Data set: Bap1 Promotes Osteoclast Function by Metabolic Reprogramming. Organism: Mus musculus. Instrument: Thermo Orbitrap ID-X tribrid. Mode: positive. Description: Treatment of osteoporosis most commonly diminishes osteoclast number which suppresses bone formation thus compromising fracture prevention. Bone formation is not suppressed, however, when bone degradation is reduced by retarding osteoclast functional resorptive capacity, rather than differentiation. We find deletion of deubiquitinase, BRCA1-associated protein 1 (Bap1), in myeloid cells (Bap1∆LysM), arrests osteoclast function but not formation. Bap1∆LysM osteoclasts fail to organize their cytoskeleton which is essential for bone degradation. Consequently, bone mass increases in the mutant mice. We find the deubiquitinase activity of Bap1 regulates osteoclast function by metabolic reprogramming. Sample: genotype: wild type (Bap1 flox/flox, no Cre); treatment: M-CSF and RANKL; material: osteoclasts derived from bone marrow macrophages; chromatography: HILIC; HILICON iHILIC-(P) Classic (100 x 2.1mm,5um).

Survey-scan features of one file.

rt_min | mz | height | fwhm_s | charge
7.84 | 445.738 | 5.3e4 | 11 | 2
7.84 | 505.257 | 5.0e4 | 11 | 2
7.84 | 249.072 | 3.6e4 | 9 | -
7.84 | 851.072 | 2.1e4 | 6 | 3
7.84 | 919.703 | 1.5e4 | 8 | -
7.84 | 164.920 | 1.3e4 | 15 | -
7.84 | 238.038 | 1.1e4 | 8 | -
7.84 | 510.801 | 1.1e4 | 9 | 2
7.84 | 111.080 | 8.6e3 | 96 | -
7.84 | 147.984 | 7.7e3 | 83 | -
7.84 | 198.953 | 5.4e3 | 11 | -
7.84 | 262.050 | 4.8e3 | 13 | -
7.84 | 164.082 | 4.2e3 | 11 | -
7.87 | 340.081 | 7.4e4 | 9 | -
7.87 | 522.274 | 4.0e4 | 13 | 3
7.87 | 362.063 | 1.4e4 | 8 | -
7.87 | 494.295 | 1.3e4 | 13 | -
7.87 | 508.003 | 1.1e4 | 9 | -
7.87 | 455.285 | 6.4e3 | 11 | -
7.90 | 176.093 | 6.3e4 | 203 | -
7.90 | 142.939 | 3.0e4 | 11 | -
7.90 | 782.907 | 1.6e4 | 11 | 2
7.90 | 652.171 | 1.4e4 | 8 | -
7.90 | 683.638 | 1.3e4 | 11 | -
7.90 | 444.220 | 1.3e4 | 9 | -
7.90 | 493.807 | 1.2e4 | 19 | -
7.90 | 423.118 | 9.5e3 | 9 | -
7.90 | 179.093 | 6.4e3 | 27 | -
7.90 | 127.050 | 6.3e3 | 43 | -
7.90 | 150.066 | 4.6e3 | 17 | -
7.90 | 119.060 | 4.4e3 | 13 | -
7.94 | 146.980 | 1.5e5 | 37 | -
7.94 | 948.214 | 8.8e4 | 8 | 2
7.94 | 948.464 | 8.5e4 | 8 | -
7.94 | 947.963 | 4.6e4 | 8 | 1
7.94 | 194.085 | 3.6e4 | 43 | -
7.94 | 453.129 | 3.3e4 | 9 | -
7.94 | 137.082 | 2.8e4 | 340 | -
7.94 | 943.809 | 2.3e4 | 9 | 3
7.94 | 327.724 | 2.0e4 | 15 | -
7.94 | 272.202 | 1.8e4 | 19 | -
7.94 | 125.107 | 1.4e4 | 231 | -
7.94 | 758.773 | 1.2e4 | 8 | -
7.94 | 467.254 | 1.1e4 | 9 | -
7.94 | 100.039 | 8.6e3 | 59 | -
7.94 | 305.146 | 7.1e3 | 8 | -
7.94 | 115.070 | 4.3e3 | 15 | -
7.97 | 123.055 | 1.6e5 | 8 | -
7.97 | 590.090 | 5.6e4 | 9 | -
7.97 | 484.277 | 5.3e4 | 9 | -
7.97 | 444.032 | 3.4e4 | 9 | -
7.97 | 766.065 | 1.6e4 | 8 | -
7.97 | 684.256 | 1.2e4 | 9 | -
7.97 | 343.737 | 9.0e3 | 13 | -
7.97 | 134.081 | 5.4e3 | 19 | -
7.97 | 470.278 | 5.1e3 | 11 | -
7.97 | 72.044 | 4.3e3 | 15 | -
7.97 | 438.743 | 4.1e3 | 11 | -
8.00 | 132.077 | 1.1e5 | 11 | -
8.00 | 290.146 | 1.1e5 | 9 | -
8.00 | 604.385 | 7.7e4 | 8 | 1
8.00 | 91.029 | 6.3e4 | 28 | -
8.00 | 513.080 | 6.3e4 | 9 | -
8.00 | 262.140 | 5.9e4 | 11 | -
8.00 | 569.133 | 4.2e4 | 9 | -
8.00 | 277.103 | 4.0e4 | 9 | -
8.00 | 479.290 | 3.9e4 | 20 | -
8.00 | 376.065 | 3.5e4 | 9 | -
8.00 | 259.092 | 2.4e4 | 9 | -
8.00 | 493.306 | 2.3e4 | 22 | -
8.00 | 498.929 | 1.6e4 | 11 | -
8.00 | 693.197 | 1.4e4 | 8 | -
8.00 | 645.411 | 1.3e4 | 11 | -
8.00 | 428.274 | 1.2e4 | 13 | -
8.00 | 128.954 | 8.8e3 | 9 | -
8.00 | 96.056 | 6.9e3 | 38 | -
8.00 | 499.263 | 6.8e3 | 8 | -
8.00 | 141.102 | 6.6e3 | 49 | -
8.00 | 199.181 | 5.6e3 | 13 | -
8.00 | 154.086 | 4.4e3 | 9 | -
8.03 | 778.135 | 2.3e4 | 6 | -
8.03 | 120.056 | 1.3e4 | 131 | -
8.03 | 320.109 | 1.0e4 | 9 | -
8.03 | 146.165 | 9.3e3 | 17 | -
8.03 | 170.063 | 8.5e3 | 15 | -
8.03 | 215.139 | 8.1e3 | 41 | -
8.03 | 250.051 | 8.1e3 | 9 | -
8.03 | 612.815 | 7.1e3 | 26 | -
8.03 | 162.009 | 6.7e3 | 26 | -
8.03 | 131.082 | 6.7e3 | 30 | -
8.03 | 171.149 | 6.6e3 | 42 | -
8.03 | 126.103 | 6.0e3 | 15 | -
8.03 | 143.118 | 6.0e3 | 42 | -
8.06 | 263.087 | 5.6e4 | 11 | -
8.06 | 111.092 | 5.4e4 | 17 | -
8.06 | 245.077 | 3.2e4 | 9 | -
8.06 | 517.602 | 3.0e4 | 11 | 3
8.06 | 128.118 | 2.4e4 | 15 | -
8.06 | 188.074 | 1.5e4 | 15 | -
8.06 | 300.677 | 1.4e4 | 11 | -
8.06 | 657.123 | 1.3e4 | 9 | -
8.06 | 448.782 | 7.9e3 | 15 | -
8.06 | 291.082 | 7.8e3 | 7 | -
8.09 | 635.141 | 1.7e5 | 11 | 1
8.09 | 68.129 | 1.3e5 | 5 | -
8.09 | 68.129 | 1.3e5 | 11 | -
8.09 | 249.072 | 1.1e5 | 9 | -
8.09 | 200.176 | 6.6e4 | 13 | 1
8.09 | 621.310 | 4.6e4 | 11 | 2
8.09 | 426.264 | 3.1e4 | 17 | 2
8.09 | 309.138 | 2.8e4 | 17 | -
8.09 | 400.244 | 2.4e4 | 34 | -
8.09 | 308.081 | 2.0e4 | 7 | -
8.09 | 619.946 | 1.2e4 | 11 | -
8.09 | 381.722 | 1.2e4 | 22 | -
8.09 | 560.770 | 1.1e4 | 11 | -
8.09 | 177.096 | 8.4e3 | 92 | -
8.09 | 309.165 | 8.3e3 | 7 | -
8.09 | 108.081 | 7.9e3 | 39 | -
8.09 | 163.133 | 6.3e3 | 56 | -
8.09 | 237.911 | 5.9e3 | 41 | -
8.09 | 153.066 | 5.6e3 | 49 | -
8.09 | 324.701 | 5.5e3 | 11 | -
8.12 | 74.096 | 1.1e5 | 20 | -
8.12 | 367.209 | 7.0e4 | 11 | 2
8.12 | 307.585 | 5.4e4 | 7 | -
8.12 | 484.117 | 3.8e4 | 11 | -
8.12 | 173.478 | 3.5e4 | 9 | -
8.12 | 500.607 | 3.5e4 | 9 | 3
8.12 | 478.773 | 2.8e4 | 15 | 2
8.12 | 68.240 | 2.6e4 | 7 | -
8.12 | 68.241 | 2.5e4 | 7 | -
8.12 | 338.065 | 2.3e4 | 7 | -
8.12 | 112.087 | 1.8e4 | 88 | -
8.12 | 835.419 | 1.8e4 | 9 | -
8.12 | 479.792 | 1.8e4 | 17 | 2
8.12 | 455.240 | 1.6e4 | 18 | -
8.12 | 153.289 | 1.3e4 | 9 | -
8.12 | 153.291 | 1.1e4 | 9 | -
8.12 | 575.602 | 9.6e3 | 15 | -
8.12 | 112.076 | 7.8e3 | 105 | -
8.12 | 708.367 | 7.1e3 | 15 | -
8.12 | 116.090 | 6.8e3 | 73 | -
8.12 | 716.077 | 6.0e3 | 15 | -
8.15 | 68.128 | 1.3e5 | 9 | -
8.15 | 472.282 | 7.8e4 | 11 | 2
8.15 | 410.233 | 3.2e4 | 13 | 2
8.15 | 556.138 | 2.0e4 | 9 | -
8.15 | 583.849 | 1.4e4 | 9 | 2
8.15 | 166.086 | 1.4e4 | 333 | -
8.15 | 413.534 | 1.1e4 | 9 | -
8.15 | 316.161 | 7.2e3 | 9 | -
8.15 | 211.133 | 4.5e3 | 39 | -
8.18 | 789.123 | 6.8e4 | 9 | 1
8.18 | 351.224 | 6.4e4 | 17 | 2
8.18 | 486.285 | 3.4e4 | 13 | 2
8.18 | 322.192 | 2.9e4 | 7 | -
8.18 | 948.711 | 2.3e4 | 7 | -
8.18 | 343.191 | 1.5e4 | 13 | -
8.18 | 158.165 | 1.5e4 | 13 | -
8.18 | 292.692 | 1.4e4 | 9 | -
8.18 | 750.407 | 1.4e4 | 9 | 2
8.18 | 948.960 | 1.3e4 | 7 | -
8.18 | 133.063 | 1.1e4 | 22 | -
8.18 | 133.097 | 1.1e4 | 60 | -
8.18 | 401.236 | 8.2e3 | 15 | -
8.18 | 126.077 | 7.3e3 | 96 | -
8.18 | 283.122 | 5.2e3 | 32 | -
8.21 | 356.076 | 9.4e4 | 9 | -
8.21 | 447.251 | 2.6e4 | 19 | 2
8.21 | 355.019 | 2.4e4 | 9 | -
8.21 | 397.261 | 1.1e4 | 13 | -
8.21 | 386.015 | 8.9e3 | 8 | -
8.21 | 169.086 | 7.7e3 | 70 | -
8.21 | 141.091 | 5.5e3 | 62 | -
8.24 | 84.081 | 4.1e4 | 26 | -
8.24 | 168.150 | 1.9e4 | 15 | -
8.24 | 169.134 | 1.7e4 | 17 | -
8.24 | 101.107 | 1.7e4 | 37 | -
8.24 | 612.128 | 1.0e4 | 9 | -
8.24 | 157.134 | 9.4e3 | 11 | -
8.24 | 149.071 | 6.9e3 | 19 | -
8.24 | 80.049 | 6.1e3 | 15 | -
8.24 | 430.539 | 5.8e3 | 8 | -
8.24 | 97.040 | 5.4e3 | 19 | -
8.27 | 709.791 | 1.2e5 | 9 | 1
8.27 | 710.221 | 1.1e5 | 9 | -
8.27 | 710.364 | 1.0e5 | 9 | -
8.27 | 828.089 | 9.7e4 | 9 | 2
8.27 | 828.423 | 6.5e4 | 13 | -
8.27 | 709.648 | 5.2e4 | 11 | 1
8.27 | 621.444 | 4.6e4 | 9 | -
8.27 | 641.154 | 3.5e4 | 9 | 1
8.27 | 621.569 | 3.0e4 | 11 | -
8.27 | 828.758 | 3.0e4 | 9 | -
8.27 | 827.755 | 2.8e4 | 9 | -
8.27 | 279.686 | 2.4e4 | 11 | -
8.27 | 110.096 | 1.9e4 | 15 | -
8.27 | 300.701 | 1.7e4 | 21 | -
8.27 | 993.906 | 1.5e4 | 8 | -
